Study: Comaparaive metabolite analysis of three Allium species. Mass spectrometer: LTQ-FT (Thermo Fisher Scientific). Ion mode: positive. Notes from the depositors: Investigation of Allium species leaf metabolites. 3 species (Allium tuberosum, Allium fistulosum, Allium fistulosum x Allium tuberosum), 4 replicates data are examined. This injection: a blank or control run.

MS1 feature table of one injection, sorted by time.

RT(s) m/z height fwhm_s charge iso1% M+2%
2609 380.024 1.6e4 42 - - -
2609 489.037 1.6e4 31 - - -
2609 593.169 1.3e4 28 - - -
2611 810.883 3.2e4 37 - - -
2611 716.214 1.2e4 10 - - -
2611 569.191 1.1e4 23 - - -
2611 685.175 1.1e4 7 - - -
2612 629.184 3.7e4 93 - - -
2612 378.029 3.6e4 37 - - -
2612 540.605 3.2e4 7 - - -
2612 553.262 1.1e4 17 - - -
2612 512.266 1.1e4 9 - - -
2614 631.191 5.5e4 160 - - -
2614 463.121 3.1e4 26 - - -
2614 371.156 1.4e4 17 - - -
2614 391.285 1.3e4 42 - - -
2614 702.243 9.5e3 14 - - -
2616 376.032 3.9e4 19 - - -
2616 630.182 2.7e4 70 - - -
2616 613.156 2.6e4 95 - - -
2616 465.120 9.7e3 30 - - -
2617 537.142 5.0e4 119 - - -
2617 593.149 2.2e4 86 - - -
2617 612.290 1.5e4 75 - - -
2617 667.085 1.2e4 24 - - -
2617 776.251 1.0e4 26 - - -
2619 611.180 2.9e4 16 - - -
2619 464.125 2.4e4 16 - - -
2619 461.330 1.9e4 10 - - -
2619 519.132 1.3e4 12 - - -
2621 249.206 3.8e4 59 - - -
2621 539.139 1.1e4 30 - - -
2623 702.229 2.3e4 63 - - -
2623 554.186 1.7e4 43 - - -
2623 241.074 1.1e4 12 - - -
2624 371.102 3.4e4 73 - - -
2624 520.145 1.1e4 12 - - -
2626 520.139 2.3e4 82 - - -
2628 810.870 2.2e4 14 2 68 -
2628 1125.649 1.6e4 36 - - -
2630 810.436 4.3e4 18 - - -
2630 810.841 1.4e4 76 - - -
2630 264.090 1.3e4 24 - - -
2631 593.149 2.3e4 17 - - -
2633 1141.662 1.3e4 19 - - -
2633 555.166 9.5e3 12 - - -
2637 371.156 1.7e4 14 - - -
2637 377.046 1.3e4 25 - - -
2638 719.227 1.5e4 16 - - -
2638 811.378 1.4e4 12 - - -
2640 371.101 3.1e4 12 - - -
2640 1118.690 1.9e4 12 - - -
2640 710.097 1.1e4 20 - - -
2642 236.165 2.2e4 38 - - -
2642 477.325 1.5e4 9 - - -
2642 645.207 1.2e4 18 - - -
2644 641.573 2.5e4 20 - - -
2644 380.027 2.2e4 18 - - -
2644 629.184 2.1e4 35 - - -
2644 688.184 1.5e4 14 - - -
2644 776.204 1.0e4 9 - - -
2646 810.379 3.9e4 50 - - -
2646 702.184 1.8e4 35 - - -
2646 594.213 1.1e4 13 - - -
2646 777.207 9.2e3 36 - - -
2647 611.159 5.3e4 13 - - -
2647 378.040 5.2e4 83 - - -
2647 667.165 2.4e4 30 - - -
2647 480.151 1.6e4 23 - - -
2647 850.234 1.1e4 11 - - -
2649 609.240 2.1e4 76 - - -
2649 519.131 1.5e4 36 - - -
2649 667.191 1.5e4 27 - - -
2651 540.146 1.7e4 28 - - -
2651 816.986 1.5e4 24 - - -
2651 538.141 1.4e4 37 - - -
2653 540.605 2.3e4 48 3 125 -
2653 776.218 1.5e4 66 - - -
2653 938.290 1.2e4 13 - - -
2655 541.282 4.6e4 23 - - -
2656 609.240 2.1e4 7 - - -
2656 1124.722 1.4e4 11 - - -
2656 702.245 9.9e3 31 - - -
2658 269.811 2.5e4 16 - - -
2658 607.266 1.9e4 54 - - -
2658 488.040 1.6e4 25 - - -
2658 215.849 1.5e4 31 - - -
2660 371.102 3.3e4 40 - - -
2660 521.136 3.0e4 18 - - -
2660 539.620 2.5e4 58 - - -
2662 685.174 1.6e4 16 - - -
2664 611.180 2.1e4 33 - - -
2664 269.813 1.8e4 27 - - -
2664 280.248 1.8e4 31 - - -
2664 537.166 1.6e4 37 - - -
2664 463.115 1.1e4 31 - - -
2666 389.116 5.6e4 33 - - -
2666 376.032 4.7e4 54 - - -
2666 483.051 1.5e4 29 - - -
2667 539.610 2.4e4 52 - - -
2667 818.416 1.8e4 45 - - -
2667 625.277 1.7e4 54 - - -
2669 464.125 2.1e4 13 - - -
2671 609.312 2.2e4 31 - - -
2671 555.167 1.8e4 37 - - -
2673 377.047 1.5e4 24 - - -
2673 1102.668 1.2e4 20 - - -
2673 469.346 1.2e4 17 - - -
2673 612.178 1.1e4 13 - - -
2675 465.120 1.7e4 24 - - -
2675 378.017 9.0e3 18 - - -
2677 378.029 3.3e4 17 - - -
2677 644.208 2.0e4 22 - - -
2677 215.850 1.6e4 9 - - -
2677 642.200 1.4e4 24 - - -
2677 1125.727 1.1e4 31 - - -
2679 629.204 1.5e4 30 - - -
2679 669.186 1.5e4 48 - - -
2680 793.247 1.7e4 7 - - -
2682 464.124 1.8e4 11 - - -
2684 541.282 4.3e4 39 - - -
2684 488.040 1.1e4 13 - - -
2686 345.282 2.5e4 46 - - -
2686 519.132 1.4e4 26 - - -
2686 285.279 1.3e4 20 - - -
2688 359.748 2.0e4 13 - - -
2688 539.630 1.8e4 19 - - -
2690 391.103 1.3e4 24 - - -
2690 810.975 1.0e4 9 - - -
2690 1123.754 9.7e3 30 - - -
2692 376.032 4.7e4 13 - - -
2692 537.142 4.7e4 17 1 35 -
2692 810.375 3.2e4 9 1 57 -
2692 777.217 1.3e4 15 - - -
2692 668.163 1.3e4 35 - - -
2692 391.285 1.2e4 65 - - -
2693 540.605 2.9e4 41 - - -
2693 482.155 2.3e4 90 - - -
2693 608.269 1.2e4 21 - - -
2693 790.233 1.2e4 45 - - -
2693 520.145 1.1e4 13 - - -
2695 703.201 2.1e4 33 - - -
2695 280.248 1.8e4 30 - - -
2695 477.326 1.6e4 32 - - -
2695 864.249 1.0e4 21 - - -
2697 718.214 1.2e4 11 - - -
2697 1140.620 1.1e4 19 - - -
2699 382.030 3.2e4 142 - - -
2699 667.232 1.4e4 52 - - -
2699 463.114 1.2e4 11 - - -
2701 378.029 4.1e4 41 - - -
2701 371.102 2.6e4 23 - - -
2701 569.192 1.8e4 19 - - -
2701 818.416 1.6e4 19 - - -
2703 810.380 4.1e4 68 2 82 -
2703 703.232 1.5e4 41 - - -
2703 539.140 1.4e4 13 - - -
2703 611.301 1.3e4 26 - - -
2705 811.406 5.6e4 34 - - -
2705 308.001 3.7e4 142 - - -
2705 866.264 2.5e4 17 - - -
2705 480.152 2.2e4 46 - - -
2705 667.191 1.9e4 36 - - -
2705 297.137 1.8e4 78 - - -
2705 687.197 1.7e4 58 - - -
2705 609.320 1.6e4 15 - - -
2705 469.345 1.4e4 30 - - -
2705 568.183 1.4e4 24 - - -
2705 776.202 1.3e4 47 - - -
2705 777.253 1.1e4 15 - - -
2705 483.050 1.1e4 13 - - -
2705 539.155 9.9e3 13 - - -
2707 269.810 2.1e4 19 - - -
2707 540.146 1.6e4 52 - - -
2707 778.214 9.2e3 7 - - -
2708 376.032 4.4e4 15 - - -
2708 628.185 2.3e4 15 - - -
2708 741.182 1.6e4 67 - - -
2708 223.015 1.5e4 48 - - -
2708 541.274 1.3e4 28 - - -
2708 702.177 1.1e4 17 - - -
2710 481.158 3.5e4 51 - - -
2710 380.027 2.4e4 28 - - -
2710 537.166 1.5e4 41 - - -
2710 718.211 1.5e4 15 - - -
2712 1124.758 1.3e4 24 - - -
2712 445.120 1.3e4 17 - - -
2716 688.185 1.7e4 54 - - -
2716 380.043 1.2e4 21 - - -
2716 718.242 1.2e4 15 - - -
2716 377.035 9.0e3 15 - - -
2718 308.001 4.5e4 36 - - -
2718 628.184 2.0e4 21 - - -
2718 810.842 1.3e4 41 - - -
2720 269.811 1.9e4 26 - - -
2720 1139.618 1.8e4 49 - - -
2720 641.272 1.6e4 43 - - -
2720 389.101 1.4e4 17 - - -
2720 389.097 1.4e4 49 - - -
2722 537.158 2.9e4 89 - - -
2722 1495.680 2.1e4 51 - - -
2722 1118.691 1.4e4 21 - - -
2722 488.040 1.3e4 13 - - -
2722 703.231 1.1e4 11 - - -
2723 249.206 3.3e4 144 - - -
2723 612.158 1.2e4 19 - - -
2725 380.043 1.4e4 34 - - -
2725 776.252 1.4e4 45 - - -
2727 378.029 3.6e4 19 - - -
2727 480.152 2.1e4 23 - - -
2727 481.162 1.1e4 15 - - -
2729 285.279 1.9e4 25 - - -
2729 236.165 1.7e4 58 - - -
2731 371.102 3.8e4 41 - - -
2731 555.167 1.6e4 45 - - -
2731 814.990 1.3e4 64 - - -
2733 811.440 2.0e4 62 - - -
2733 864.250 1.5e4 43 - - -
2733 371.156 1.5e4 13 - - -
2733 687.197 1.2e4 30 - - -
2735 297.083 1.4e4 26 - - -
2737 702.230 3.6e4 120 - - -
2737 537.158 3.0e4 19 - - -
2737 793.247 1.9e4 13 - - -
2739 628.185 2.1e4 15 - - -
2739 685.175 2.1e4 92 - - -
2739 667.192 2.0e4 47 - - -
2739 939.289 1.4e4 15 - - -
2739 539.138 1.4e4 36 - - -
2740 380.028 2.6e4 13 - - -
2740 716.217 2.5e4 75 - - -
2740 465.135 1.9e4 55 - - -
2740 269.813 1.8e4 23 - - -
2740 378.018 1.2e4 15 - - -
2742 389.103 4.4e4 26 - - -
2742 540.940 2.7e4 17 - - -
2742 1123.750 1.4e4 13 - - -
2742 540.622 1.0e4 11 - - -
2742 376.051 9.5e3 38 - - -
2744 463.137 6.0e4 232 - - -
2744 376.032 5.6e4 66 - - -
2744 614.165 1.5e4 21 - - -
2744 625.278 1.4e4 21 - - -
2744 235.185 9.7e3 17 - - -
2746 811.405 4.9e4 19 - - -
2746 378.028 3.9e4 7 - - -
2746 464.121 1.7e4 26 - - -
2746 379.045 1.4e4 13 - - -
2750 554.186 2.3e4 43 - - -
2750 345.283 1.5e4 13 - - -
2752 389.118 6.3e4 13 - - -
2752 537.142 6.1e4 102 - - -
2752 553.263 2.0e4 19 - - -
2752 465.121 1.7e4 71 - - -
2754 1254.542 2.1e4 45 - - -
2754 790.234 1.6e4 49 - - -
2754 668.161 1.4e4 43 - - -
2754 466.132 1.3e4 13 - - -
2756 810.874 2.4e4 15 - - -
2756 707.171 2.0e4 40 - - -
2756 445.121 1.7e4 32 - - -
2756 818.918 1.6e4 38 - - -
2756 612.210 1.1e4 24 - - -
2757 477.326 2.0e4 51 - - -
2757 611.159 1.9e4 17 - - -
2757 568.184 1.8e4 28 - - -
2757 540.147 1.8e4 24 - - -
2757 467.125 1.7e4 23 - - -
2757 717.217 1.3e4 15 - - -
2759 315.093 2.6e4 15 - - -
2759 716.248 1.6e4 11 - - -
2759 686.174 1.6e4 28 - - -
2759 1139.621 1.4e4 49 - - -
2759 609.321 1.4e4 15 - - -
2759 792.230 1.2e4 28 - - -
2761 309.998 3.9e4 105 - - -
2761 371.102 3.4e4 24 - - -
2761 480.152 1.8e4 11 - - -
2761 939.290 1.5e4 11 - - -
2761 810.839 1.4e4 11 - - -
2761 463.149 1.2e4 8 - - -
2763 778.217 1.5e4 17 - - -
2763 285.279 1.1e4 8 - - -
2763 463.110 1.0e4 19 - - -
2765 266.233 2.2e4 24 - - -
2765 539.139 2.0e4 60 - - -
2765 553.361 1.4e4 39 - - -
2765 628.218 1.3e4 21 - - -
2767 378.029 4.5e4 24 - - -
2767 537.166 2.5e4 30 - - -
2769 816.989 1.8e4 13 - - -
2769 687.197 1.4e4 23 - - -
2769 464.142 1.3e4 58 - - -
2769 235.219 9.7e3 11 - - -
2771 667.166 3.7e4 85 - - -
2771 556.165 1.5e4 56 - - -
2771 338.110 1.1e4 17 - - -
2772 704.186 1.6e4 15 - - -
2772 445.175 1.4e4 9 - - -
2772 703.231 1.3e4 23 - - -
2772 684.259 1.2e4 25 - - -
2772 389.099 1.2e4 51 - - -
2774 1123.720 3.1e4 30 - - -
2776 538.142 2.6e4 34 - - -
2776 266.233 2.5e4 38 - - -
2776 853.251 1.8e4 49 - - -
2776 685.203 1.8e4 26 - - -
2778 539.622 2.6e4 26 - - -
2778 554.186 2.0e4 19 - - -
2778 811.377 2.0e4 45 - - -
2778 595.156 1.8e4 13 - - -
2778 926.273 1.8e4 15 - - -
2778 1102.669 1.8e4 66 - - -
2778 520.145 1.6e4 26 - - -
2778 856.208 1.5e4 17 - - -
2780 611.276 1.7e4 17 - - -
2780 236.178 1.4e4 41 - - -
2780 642.199 1.3e4 47 - - -
2780 742.181 1.3e4 15 - - -
2780 1120.739 1.2e4 15 - - -
2780 625.278 1.1e4 8 - - -
2782 611.159 3.3e4 47 1 33 -
2782 461.331 2.0e4 72 - - -
2782 579.271 1.6e4 15 - - -
2784 269.813 2.2e4 13 - - -
2786 378.029 4.5e4 25 - - -
2787 371.102 4.5e4 114 - - -
2787 554.169 3.5e4 60 - - -
2787 741.182 2.4e4 68 - - -
2787 717.217 1.5e4 19 - - -
2789 811.406 4.0e4 8 - - -
2789 465.121 1.8e4 17 - - -
2789 668.165 1.5e4 21 - - -
2789 703.184 1.5e4 13 - - -
2791 376.027 1.9e4 81 - - -
2791 1123.754 1.8e4 32 - - -
2791 851.235 1.6e4 25 - - -
2793 810.938 4.0e4 55 - - -
2793 867.268 1.7e4 17 - - -
2795 463.137 5.6e4 45 - - -
2795 359.749 2.2e4 30 - - -
2795 628.209 1.9e4 38 - - -
2795 818.416 1.8e4 34 - - -
2795 864.251 1.7e4 40 - - -
2795 392.108 1.6e4 15 - - -
2795 611.301 1.3e4 38 - - -
2797 778.213 1.2e4 17 - - -
2799 480.151 1.7e4 26 - - -
2799 743.179 1.6e4 47 - - -
2801 818.917 2.3e4 17 - - -
2801 625.278 1.8e4 30 - - -
2801 297.083 1.5e4 11 - - -
2803 382.030 3.3e4 51 - - -
2803 810.875 3.0e4 49 - - -
2803 642.577 2.3e4 28 - - -
2803 630.183 1.1e4 23 - - -
2804 810.340 2.3e4 45 - - -
2804 718.212 1.6e4 68 - - -
2804 699.382 1.4e4 13 - - -
2806 812.422 2.6e4 34 - - -
2806 464.125 2.3e4 25 - - -
2806 568.184 2.3e4 23 - - -
2806 465.122 1.6e4 34 - - -
2808 392.109 2.4e4 25 - - -
2808 1495.672 2.2e4 11 - - -
2808 891.234 1.6e4 23 - - -
2810 541.283 2.3e4 8 - - -
2810 519.132 2.2e4 25 - - -
2810 540.146 1.9e4 60 - - -
2810 236.165 1.5e4 13 - - -
2810 568.171 1.4e4 13 - - -
2810 612.158 1.4e4 13 - - -
2810 469.347 1.2e4 38 - - -
2812 790.233 2.1e4 44 - - -
2812 377.046 1.4e4 21 - - -
2814 667.203 1.4e4 62 - - -
2816 1253.539 2.9e4 92 - - -
2816 391.114 2.7e4 11 - - -
2816 253.086 2.3e4 15 - - -
2816 872.187 1.9e4 15 - - -
2816 811.378 1.4e4 51 - - -
2816 745.191 1.2e4 17 - - -
2818 378.029 4.7e4 36 - - -
2818 629.205 1.5e4 21 - - -
2820 892.283 2.3e4 13 - - -
2820 380.041 1.6e4 28 - - -
2821 595.156 2.1e4 15 - - -
2821 467.125 1.9e4 11 - - -
2821 611.277 1.6e4 17 - - -
2823 557.174 2.4e4 17 - - -
2823 1123.753 1.5e4 42 - - -
2823 717.206 1.2e4 17 - - -
2825 541.283 4.2e4 11 - - -
2825 1103.708 3.7e4 49 - - -
2825 465.135 2.0e4 19 - - -
2825 818.417 2.0e4 42 - - -
2825 380.025 1.9e4 17 - - -
2825 266.233 1.8e4 30 - - -
2825 570.327 1.7e4 13 - - -
2827 810.375 3.9e4 32 - - -
